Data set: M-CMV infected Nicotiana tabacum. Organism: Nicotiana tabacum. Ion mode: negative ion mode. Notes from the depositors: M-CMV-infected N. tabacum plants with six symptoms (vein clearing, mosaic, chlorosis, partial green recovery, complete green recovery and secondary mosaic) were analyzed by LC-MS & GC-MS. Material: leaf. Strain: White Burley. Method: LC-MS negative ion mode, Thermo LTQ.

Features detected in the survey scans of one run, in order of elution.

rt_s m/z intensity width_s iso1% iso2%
171 303.1 1.8e3 3 30 -
171 272.7 1.0e3 6 - -
171 412.2 5.0e2 5 - -
172 263.1 1.7e3 3 - -
172 303.1 1.6e3 4 34 -
172 413.0 1.2e3 4 - -
172 206.2 1.0e3 6 - -
172 473.2 8.8e2 4 - -
172 479.3 7.8e2 2 - -
172 295.2 7.1e2 5 - -
172 273.0 6.9e2 12 - -
172 391.1 6.1e2 4 - -
172 144.2 1.6e3 24 - -
172 819.2 6.1e2 3 - -
172 442.5 5.3e2 3 - -
172 436.3 5.3e2 6 - -
173 371.2 5.8e2 7 - -
173 649.2 5.5e2 3 - -
173 432.6 5.4e2 4 - -
173 397.3 5.1e2 9 - -
173 229.1 1.9e3 3 - -
174 299.1 1.3e3 2 - -
174 205.1 1.2e3 3 - -
174 430.6 8.8e2 3 - -
174 466.3 6.2e2 4 - -
174 463.3 6.0e2 4 - -
174 333.2 2.3e3 2 30 -
174 342.7 1.4e3 1 - -
174 247.0 1.2e3 8 - -
174 708.4 5.6e2 6 - -
175 222.3 1.1e3 10 - -
175 450.2 1.0e3 2 - -
175 462.3 7.9e2 3 - -
175 332.5 7.9e2 2 - -
175 296.1 7.5e2 2 - -
175 442.2 6.8e2 5 - -
175 714.3 6.4e2 4 - -
175 379.3 4.5e3 2 32 15
175 387.2 4.4e3 3 17 -
175 216.2 2.0e3 2 - -
175 384.2 1.8e3 4 - -
175 580.1 1.6e3 2 - -
175 305.2 1.5e3 2 - -
175 415.3 1.3e3 2 - -
175 495.2 1.3e3 5 - -
175 359.1 1.2e3 3 - -
175 504.0 1.1e3 2 42 -
175 840.4 7.8e2 6 - -
175 641.5 7.7e2 4 - -
175 690.3 6.9e2 3 - -
175 300.2 6.6e2 7 - -
175 922.9 6.2e2 4 - -
175 276.1 5.4e2 3 - -
175 671.3 5.2e2 3 - -
175 611.3 5.2e2 3 - -
176 578.1 3.1e3 1 - -
176 857.1 2.8e3 3 41 -
176 175.2 2.5e3 3 - -
176 716.3 1.2e3 3 33 -
176 451.0 1.2e3 4 - -
176 435.2 1.1e3 3 - -
176 258.2 9.9e2 1 - -
176 506.1 9.8e2 2 - -
176 343.3 8.9e2 6 36 -
176 571.2 8.9e2 3 - -
176 361.3 6.9e2 4 - -
176 507.3 6.3e2 5 - -
176 622.3 4.8e3 2 41 21
176 261.1 4.2e3 3 25 -
176 246.0 3.9e3 4 - -
176 638.2 3.8e3 2 - -
176 464.2 2.9e3 3 25 -
176 640.1 2.7e3 2 33 -
176 536.2 2.5e3 2 32 -
176 841.1 2.3e3 2 47 -
176 439.2 2.2e3 3 40 -
176 453.0 2.1e3 2 - -
176 859.1 1.7e3 3 54 -
176 373.2 1.6e3 3 - -
176 447.2 1.5e3 2 - -
176 263.1 1.5e3 2 - -
176 642.2 1.2e3 3 51 -
176 238.2 1.1e3 2 - -
176 286.2 1.1e3 3 - -
176 825.9 9.8e2 3 - -
176 455.1 9.4e2 3 - -
176 330.0 8.9e2 4 - -
176 644.0 8.9e2 2 - -
176 853.5 8.2e2 4 - -
176 865.2 7.4e2 2 - -
176 457.4 7.2e2 2 - -
176 844.1 6.7e2 2 - -
176 454.3 5.7e2 2 - -
176 870.8 5.5e2 2 - -
176 863.1 5.2e2 2 - -
176 597.5 5.0e2 3 - -
176 284.1 4.0e3 4 - -
176 385.2 2.8e3 4 30 -
176 347.3 2.2e3 3 26 -
176 839.1 1.5e3 2 - -
176 259.2 1.4e3 3 - -
176 496.5 1.2e3 4 - -
176 538.1 9.4e2 5 36 -
176 543.2 7.9e2 3 - -
176 485.1 7.4e2 6 - -
176 298.0 7.1e2 4 - -
176 383.4 7.0e2 4 - -
176 317.2 5.9e2 4 - -
176 542.3 5.5e2 4 - -
176 872.4 5.1e2 4 - -
176 459.0 5.0e2 4 - -
177 471.1 1.9e3 2 - -
177 378.2 1.5e3 3 - -
177 285.2 1.4e3 4 - -
177 332.1 1.2e3 2 - -
177 313.2 8.1e2 4 - -
177 571.9 7.6e2 4 - -
177 312.3 7.2e2 3 - -
177 322.2 6.7e2 5 - -
177 570.0 5.3e2 4 - -
177 528.3 5.3e2 4 - -
177 704.4 2.1e3 2 24 -
177 658.2 5.2e2 7 - -
178 593.3 2.2e3 2 31 -
178 551.3 8.1e2 3 - -
178 412.2 7.6e2 2 - -
178 414.3 9.1e2 3 - -
178 659.3 8.8e2 3 59 -
178 377.1 7.9e2 3 - -
178 614.1 7.3e2 4 - -
178 317.8 6.4e2 2 - -
179 379.2 1.6e3 2 - -
179 519.1 1.1e3 3 43 -
179 744.2 8.5e2 4 53 -
179 479.3 8.2e2 3 - -
180 331.2 3.0e3 3 26 -
180 250.2 1.7e3 3 - -
180 366.2 1.6e3 2 33 -
180 353.2 5.3e2 5 - -
180 160.3 1.7e3 19 - -
181 716.3 1.6e3 3 - -
181 411.1 1.0e3 3 - -
181 205.1 1.4e3 4 - -
182 193.0 2.2e3 14 - -
182 357.2 1.9e3 5 - -
182 341.1 1.6e3 2 - -
182 162.0 1.1e3 11 - -
182 871.3 7.4e2 2 - -
182 413.2 7.2e2 5 - -
182 273.2 5.3e2 3 - -
182 169.0 8.2e2 7 - -
182 375.1 7.4e2 3 - -
182 372.4 7.2e2 6 - -
182 370.3 5.9e2 4 - -
183 403.3 2.5e3 4 - -
183 822.3 1.0e3 2 - -
183 337.1 5.2e2 5 - -
184 236.9 2.1e3 8 - -
184 350.1 1.6e3 3 36 -
184 264.2 9.5e2 12 - -
184 487.2 7.0e2 4 - -
184 369.1 5.7e2 8 - -
184 350.3 3.1e3 4 18 -
184 263.1 1.0e3 2 - -
184 317.4 7.8e2 7 - -
184 684.5 7.5e2 4 - -
184 573.2 5.2e2 4 - -
185 716.3 1.9e3 2 40 -
185 551.3 1.8e3 3 25 -
185 485.4 1.4e3 5 - -
185 448.0 1.3e3 3 - -
185 670.3 1.0e3 4 - -
185 404.3 8.1e2 4 - -
185 708.4 8.1e2 3 - -
185 384.4 6.1e2 4 - -
185 667.3 6.1e2 4 61 -
185 248.1 5.2e2 8 - -
185 702.3 3.5e3 3 39 26
185 341.2 2.5e3 2 - -
185 448.3 1.7e3 5 - -
185 725.3 1.4e3 2 44 19
185 437.3 1.3e3 2 - -
185 417.2 9.6e2 3 - -
185 421.3 8.5e2 4 - -
185 672.8 6.0e2 6 68 -
185 615.4 5.0e2 7 - -
185 240.1 4.9e2 14 - -
186 445.2 3.6e3 2 19 -
186 415.2 1.0e3 3 - -
186 108.1 5.8e2 11 - -
186 478.3 5.4e2 4 - -
186 336.8 5.0e2 4 - -
186 146.0 4.9e3 12 - -
186 267.1 6.3e2 11 - -
186 272.9 6.2e2 6 - -
186 321.0 5.6e2 5 - -
187 435.2 1.4e3 3 32 -
187 479.3 1.2e3 3 - -
187 545.1 1.4e3 4 39 -
187 481.2 1.0e3 4 - -
187 317.0 8.2e2 8 - -
187 491.2 5.3e2 7 - -
188 225.1 3.5e3 4 - -
188 206.9 3.0e3 4 - -
188 214.2 1.6e3 3 - -
188 853.2 1.6e3 2 32 20
188 418.4 7.9e2 6 - -
188 652.3 5.7e2 4 - -
188 431.0 4.4e3 2 21 15
188 450.2 1.1e3 3 - -
188 206.3 9.5e2 4 - -
188 523.3 5.6e2 3 - -
188 529.5 5.3e2 6 - -
188 365.2 5.1e2 9 - -
189 366.3 6.5e2 7 - -
189 482.3 5.7e2 4 - -
189 713.1 5.4e2 2 - -
189 630.0 1.6e3 1 - -
189 335.2 1.5e3 2 21 21
189 480.3 1.2e3 4 - -
189 632.2 1.1e3 1 - -
189 300.2 9.0e2 4 - -
189 393.4 8.6e2 2 - -
189 359.3 7.0e2 3 - -
190 328.1 5.1e3 4 33 -
190 673.2 3.9e3 2 48 16
190 327.2 2.9e3 2 - -
190 280.1 1.8e3 4 - -
190 766.2 1.7e3 4 34 -
190 428.3 1.5e3 3 - -
190 361.3 1.2e3 3 - -
190 430.2 1.2e3 5 - -
190 278.2 1.2e3 3 - -
190 422.0 7.8e2 4 - -
190 306.1 7.3e2 3 - -
190 469.4 6.8e2 1 - -
190 302.1 6.7e2 4 - -
190 764.1 6.7e2 5 - -
190 541.2 6.2e2 3 51 -
190 362.2 5.0e2 9 - -
190 507.1 4.7e3 2 - -
190 511.1 4.2e3 2 22 -
190 770.1 3.7e3 2 24 -
190 768.1 3.5e3 2 23 -
190 754.1 3.0e3 2 40 -
190 752.1 3.0e3 2 46 -
190 289.9 2.8e3 2 - -
190 287.8 2.8e3 2 - -
190 429.1 2.3e3 3 - -
190 716.3 2.3e3 3 43 -
190 777.1 1.8e3 3 - -
190 305.1 1.8e3 3 - -
190 999.7 1.7e3 2 - -
190 939.4 1.7e3 2 91 -
190 307.1 1.7e3 2 16 26
190 771.9 1.6e3 3 - -
190 756.1 1.5e3 2 45 -
190 526.9 1.5e3 4 - -
190 521.2 1.5e3 3 47 -
190 435.3 1.4e3 2 - -
190 773.6 1.2e3 2 - -
190 316.1 1.1e3 3 - -
190 750.1 1.1e3 2 - -
190 289.1 1.0e3 2 - -
190 281.2 1.0e3 14 - -
190 584.2 7.8e2 4 - -
190 586.0 7.2e2 6 - -
190 389.2 6.4e2 9 - -
190 710.3 5.9e2 3 - -
190 525.1 5.8e2 3 - -
190 344.2 5.2e2 6 - -
191 625.0 1.8e3 2 35 -
191 627.1 1.4e3 2 40 -
191 424.1 1.0e3 3 - -
191 515.3 9.6e2 3 34 -
191 422.2 9.2e2 3 - -
191 543.0 8.3e2 2 - -
191 913.0 6.9e2 5 - -
191 443.4 5.9e2 4 - -
191 442.6 5.8e2 3 - -
191 304.1 5.6e2 5 - -
191 226.2 3.9e3 2 - -
191 419.4 1.2e3 4 - -
191 723.3 1.0e3 3 - -
191 350.2 9.9e2 3 - -
191 317.3 9.9e2 8 - -
191 709.3 7.9e2 3 - -
191 358.3 7.4e2 14 - -
191 569.3 7.1e2 1 - -
191 381.3 6.7e2 3 - -
191 593.4 5.4e2 3 - -
192 725.4 2.6e3 2 55 -
192 419.1 1.0e3 4 - -
192 411.3 9.8e2 3 - -
192 670.3 9.6e2 3 - -
192 313.2 7.1e2 4 - -
192 321.3 5.7e2 3 - -
192 684.4 1.0e3 4 62 -
192 464.5 7.3e2 9 - -
192 861.5 5.7e2 2 - -
193 275.2 1.1e3 2 - -
193 405.1 9.7e2 3 - -
193 686.3 6.4e2 4 - -
193 475.3 6.3e2 3 - -
193 333.1 2.3e3 2 24 -
193 467.3 2.0e3 2 32 -
193 423.2 9.3e2 2 - -
193 416.6 8.3e2 2 - -
194 399.0 1.2e3 2 - -
194 742.3 9.2e2 2 - -
194 577.9 5.5e2 8 - -
194 657.3 3.3e3 1 32 13
194 720.4 2.4e3 2 49 18
194 348.8 2.3e3 2 - -
194 315.2 1.7e3 3 - -
194 736.3 1.1e3 2 60 29
194 693.4 1.0e3 2 61 -
194 695.4 5.0e2 5 - -
195 571.1 2.9e3 6 37 -
195 573.2 1.6e3 4 33 -
195 557.2 1.1e3 5 - -
195 413.3 1.0e3 5 37 -
195 523.2 6.2e2 5 - -
195 733.1 5.8e2 3 71 -
196 451.2 1.4e3 5 27 -
196 480.3 6.9e2 4 - -
196 596.4 6.1e2 5 - -
196 821.5 1.8e3 3 - -
196 403.2 1.4e3 3 - -
196 670.2 9.5e2 2 41 -
196 427.2 7.1e2 4 - -
196 347.1 6.3e2 4 - -
196 595.1 5.2e2 4 - -
197 907.2 1.3e3 4 - -
197 86.2 9.8e2 23 - -
197 342.1 7.6e2 5 - -
197 108.1 7.2e2 26 - -
197 390.9 6.1e2 4 - -
197 486.7 6.0e2 3 - -
197 459.4 5.4e2 8 - -
197 374.3 5.3e2 7 - -
197 608.8 5.0e2 4 60 -
197 378.2 5.0e2 6 - -
197 663.4 6.6e2 4 - -
198 144.2 1.8e3 8 - -
198 425.2 1.2e3 2 25 -
198 338.9 6.3e2 2 - -
198 453.3 6.1e2 4 - -
198 350.6 5.1e2 5 - -
198 472.3 4.9e2 10 - -
198 178.3 1.4e3 6 - -
198 518.8 1.3e3 2 - -
198 371.1 1.0e3 2 - -
198 476.3 8.4e2 4 - -
198 687.3 8.1e2 2 - -
198 217.1 6.0e2 15 - -
199 429.2 2.3e3 2 21 -
199 519.9 8.9e2 5 - -
199 437.3 7.1e2 4 - -
199 625.1 6.5e2 3 - -
199 236.2 6.2e2 9 - -
199 457.3 6.1e2 2 - -
199 543.3 5.6e2 7 - -
199 493.3 5.3e2 4 - -
199 401.0 1.5e3 3 37 -
199 421.2 1.3e3 2 - -
199 836.6 1.0e3 2 - -
199 681.2 9.8e2 3 - -
199 333.1 7.7e2 3 - -
199 323.3 6.8e2 7 - -
199 379.2 6.4e2 4 - -
199 500.3 6.2e2 3 - -
200 401.2 1.3e3 6 - -
200 314.4 1.0e3 6 - -
200 258.9 8.1e2 12 - -
200 307.1 5.6e2 29 - -
201 618.2 8.7e2 3 - -
201 717.3 8.7e2 2 61 -
201 577.5 7.9e2 3 - -
201 757.3 5.2e2 7 - -
201 559.3 4.9e2 8 - -
201 341.2 1.4e3 3 - -
201 265.1 1.2e3 5 - -
202 197.0 1.7e3 3 - -
202 208.1 1.6e3 2 - -
202 441.4 1.1e3 2 - -
202 465.2 7.8e2 7 - -
202 266.4 5.9e2 4 - -
202 869.4 5.7e2 3 - -
202 479.7 5.0e2 5 - -
202 791.2 3.5e3 2 43 -
202 322.2 7.6e2 2 - -
202 258.5 6.8e2 12 - -
202 507.3 5.7e2 13 - -
203 520.9 4.8e3 3 31 -
203 431.1 4.1e3 2 36 -
203 272.4 7.8e2 3 - -
203 395.0 6.4e2 4 - -
203 435.3 6.1e2 3 - -
203 686.3 5.5e2 6 - -
